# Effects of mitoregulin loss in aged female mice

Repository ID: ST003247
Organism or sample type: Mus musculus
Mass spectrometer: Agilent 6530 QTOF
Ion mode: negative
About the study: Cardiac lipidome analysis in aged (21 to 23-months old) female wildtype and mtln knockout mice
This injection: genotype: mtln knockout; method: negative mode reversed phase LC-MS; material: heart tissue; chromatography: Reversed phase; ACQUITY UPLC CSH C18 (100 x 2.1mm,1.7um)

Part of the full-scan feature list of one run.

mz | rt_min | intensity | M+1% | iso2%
378.3 | 14.58 | 3.3e2 | - | -
262.9 | 14.58 | 3.0e2 | - | -
868.6 | 14.63 | 2.7e2 | - | -
130.0 | 14.64 | 4.1e2 | - | -
776.5 | 14.71 | 2.3e2 | - | -
802.6 | 14.75 | 5.5e2 | 70 | -
766.5 | 14.76 | 5.5e2 | - | -
874.6 | 14.76 | 3.8e2 | - | -
876.6 | 14.76 | 3.2e2 | - | -
792.5 | 14.77 | 5.2e2 | - | -
853.6 | 14.77 | 3.1e2 | - | -
827.6 | 14.78 | 4.1e2 | - | -
1325.2 | 14.78 | 2.6e2 | - | -
772.5 | 14.79 | 4.9e2 | - | -
834.6 | 14.79 | 2.9e2 | - | -
778.6 | 14.80 | 4.3e2 | - | -
828.6 | 14.80 | 3.7e2 | - | -
830.6 | 14.82 | 5.5e2 | 47 | -
149.0 | 14.82 | 3.0e2 | - | -
378.3 | 14.82 | 2.9e2 | - | -
100.9 | 14.84 | 3.6e2 | - | -
339.2 | 14.84 | 3.0e2 | - | -
855.7 | 14.84 | 2.7e2 | - | -
767.5 | 14.85 | 3.3e2 | - | -
881.7 | 14.85 | 3.2e2 | - | -
832.6 | 14.86 | 3.7e2 | - | -
805.6 | 14.86 | 3.3e2 | - | -
867.7 | 14.88 | 2.8e2 | - | -
883.8 | 14.89 | 3.4e2 | - | -
907.8 | 14.89 | 3.3e2 | - | -
893.8 | 14.89 | 3.1e2 | - | -
856.6 | 14.89 | 2.8e2 | - | -
252.8 | 14.89 | 2.6e2 | - | -
895.8 | 14.90 | 4.6e2 | - | -
879.7 | 14.90 | 3.6e2 | - | -
160.8 | 14.90 | 3.4e2 | - | -
919.8 | 14.90 | 2.5e2 | - | -
909.8 | 14.91 | 3.2e2 | - | -
921.8 | 14.91 | 3.2e2 | - | -
897.8 | 14.91 | 2.9e2 | - | -
197.8 | 14.92 | 3.0e2 | - | -
923.8 | 14.94 | 3.3e2 | - | -
195.8 | 14.94 | 2.3e2 | - | -
341.9 | 14.97 | 4.2e2 | - | -
911.8 | 14.98 | 2.6e2 | - | -
925.8 | 15.02 | 2.8e2 | - | -
968.0 | 15.04 | 3.0e2 | - | -
937.8 | 15.04 | 3.0e2 | - | -
379.7 | 15.04 | 2.8e2 | - | -
119.9 | 15.10 | 4.0e2 | - | -
968.0 | 15.20 | 3.0e2 | - | -
184.9 | 15.24 | 2.7e2 | - | -
181.1 | 15.28 | 4.6e2 | - | -
378.3 | 15.33 | 3.4e2 | - | -
448.6 | 15.35 | 3.6e2 | - | -
446.6 | 15.47 | 5.2e2 | - | -
448.6 | 15.49 | 3.3e2 | - | -
194.9 | 15.56 | 3.5e2 | - | -
130.0 | 15.63 | 3.4e2 | - | -
826.6 | 15.65 | 2.7e2 | - | -
103.0 | 15.79 | 3.1e2 | - | -
130.0 | 15.80 | 3.0e2 | - | -
249.0 | 15.84 | 2.9e2 | - | -
762.5 | 15.85 | 3.0e2 | - | -
762.5 | 16.17 | 2.7e2 | - | -
130.0 | 16.24 | 2.5e2 | - | -
852.6 | 16.38 | 2.2e2 | - | -
762.5 | 16.43 | 2.7e2 | - | -
491.4 | 16.50 | 2.7e2 | - | -
249.0 | 16.59 | 3.3e2 | - | -
446.6 | 16.68 | 2.7e2 | - | -
446.6 | 16.82 | 2.5e2 | - | -
446.6 | 16.96 | 2.8e2 | - | -
311.2 | 17.08 | 5.5e2 | - | -
325.2 | 17.45 | 5.1e2 | - | -
491.4 | 17.47 | 3.7e2 | - | -
355.9 | 17.48 | 2.9e2 | - | -
446.6 | 17.48 | 2.6e2 | - | -
378.3 | 17.51 | 4.2e2 | - | -
339.2 | 17.51 | 3.5e2 | - | -
147.0 | 17.52 | 2.7e2 | - | -
791.5 | 17.62 | 3.7e2 | - | -
181.0 | 17.67 | 5.5e2 | - | -
